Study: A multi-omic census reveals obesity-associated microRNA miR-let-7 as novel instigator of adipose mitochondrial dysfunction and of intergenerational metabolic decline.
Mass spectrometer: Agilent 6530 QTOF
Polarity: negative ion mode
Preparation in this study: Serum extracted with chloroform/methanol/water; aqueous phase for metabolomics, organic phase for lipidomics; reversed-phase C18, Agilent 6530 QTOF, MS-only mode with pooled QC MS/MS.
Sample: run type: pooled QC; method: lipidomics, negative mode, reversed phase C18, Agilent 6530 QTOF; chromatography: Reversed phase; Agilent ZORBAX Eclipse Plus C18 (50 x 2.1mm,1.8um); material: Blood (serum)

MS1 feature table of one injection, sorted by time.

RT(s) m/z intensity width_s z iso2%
719 182.996 1.2e3 5 - -
719 991.001 1.1e3 24 - -
719 288.021 3.0e3 8 1 -
719 642.997 1.7e3 195 - -
719 482.155 1.3e3 22 - -
719 198.047 1.3e3 12 - -
720 225.029 1.9e3 6 - -
720 896.994 1.1e3 18 - -
720 155.009 2.7e3 3 - -
720 142.120 1.3e3 11 - -
720 627.224 1.1e3 2 - -
721 449.012 1.7e3 15 - -
721 827.009 1.2e3 36 - -
721 212.100 1.3e3 22 - -
722 101.005 2.2e3 4 - -
722 423.129 1.5e3 16 - -
722 382.138 1.4e3 11 - -
722 192.962 1.1e3 31 - -
723 221.005 1.6e3 7 - -
723 657.021 1.1e3 50 - -
723 486.989 1.1e3 8 - -
724 240.103 1.8e3 4 - -
724 464.139 1.6e3 25 - -
724 239.003 1.5e3 20 - -
724 693.015 1.3e3 6 - -
724 219.011 1.3e3 5 - -
724 895.007 1.3e3 24 - -
724 717.033 1.8e3 17 - -
724 299.147 1.5e3 5 - -
724 848.987 1.5e3 122 - -
724 733.002 1.2e3 8 - -
724 170.010 1.1e3 10 - -
725 1018.992 1.2e3 34 - -
725 538.027 1.1e3 16 - -
725 435.169 1.1e3 5 - -
725 225.027 2.1e3 8 - -
725 454.121 1.1e3 54 - -
725 483.140 1.1e3 17 - -
726 311.171 1.8e3 58 - -
726 182.992 1.3e3 17 - -
726 401.137 1.3e3 13 - -
726 441.004 1.7e3 8 - -
726 859.012 1.2e3 37 - -
727 365.033 2.9e3 41 - -
727 695.008 2.0e3 12 - -
727 693.007 1.7e3 9 - -
727 560.994 1.5e3 87 - -
727 356.969 1.5e3 16 - -
727 303.004 1.5e3 24 - -
727 179.061 1.4e3 20 - -
727 594.978 1.2e3 2 - -
728 155.005 3.0e3 11 - -
728 814.999 1.1e3 28 - -
728 422.997 1.3e3 23 - -
728 775.010 1.2e3 23 - -
729 139.010 1.4e3 72 - -
729 226.000 1.7e3 15 - -
729 146.971 1.6e3 4 - -
729 274.964 1.2e3 4 - -
730 209.008 2.0e3 54 - -
730 101.000 1.8e3 4 - -
730 221.005 1.4e3 9 - -
731 499.036 2.3e3 5 - -
731 921.027 1.3e3 23 - -
731 297.085 1.3e3 8 - -
731 423.132 1.2e3 10 - -
731 520.973 1.9e3 34 - -
731 382.137 1.5e3 6 - -
731 160.064 1.3e3 16 - -
731 1031.003 1.1e3 38 - -
732 353.208 1.5e3 17 - -
732 486.998 1.1e3 8 - -
732 745.023 1.6e3 66 - -
732 909.008 1.1e3 12 - -
732 202.037 1.1e3 5 - -
732 941.010 1.1e3 39 - -
732 367.022 1.1e3 3 - -
732 363.253 1.1e3 8 - -
733 693.016 1.4e3 7 - -
734 159.080 2.6e3 11 - -
734 101.005 2.3e3 10 - -
734 489.295 1.1e3 26 - -
734 203.105 1.2e3 23 - -
734 139.012 1.1e3 7 - -
735 181.071 1.3e3 7 - -
735 471.034 2.0e3 51 - -
736 226.001 1.7e3 3 - -
736 376.102 1.6e3 7 - -
736 301.013 1.5e3 11 - -
736 384.178 1.2e3 38 - -
736 138.023 1.1e3 14 - -
736 1119.014 1.1e3 29 - -
736 827.022 1.1e3 4 - -
736 325.186 1.3e3 14 - -
736 169.067 1.1e3 4 - -
737 101.001 2.3e3 13 - -
737 358.996 1.9e3 4 - -
737 1012.984 1.2e3 25 - -
737 383.014 1.1e3 20 - -
737 482.150 1.3e3 5 - -
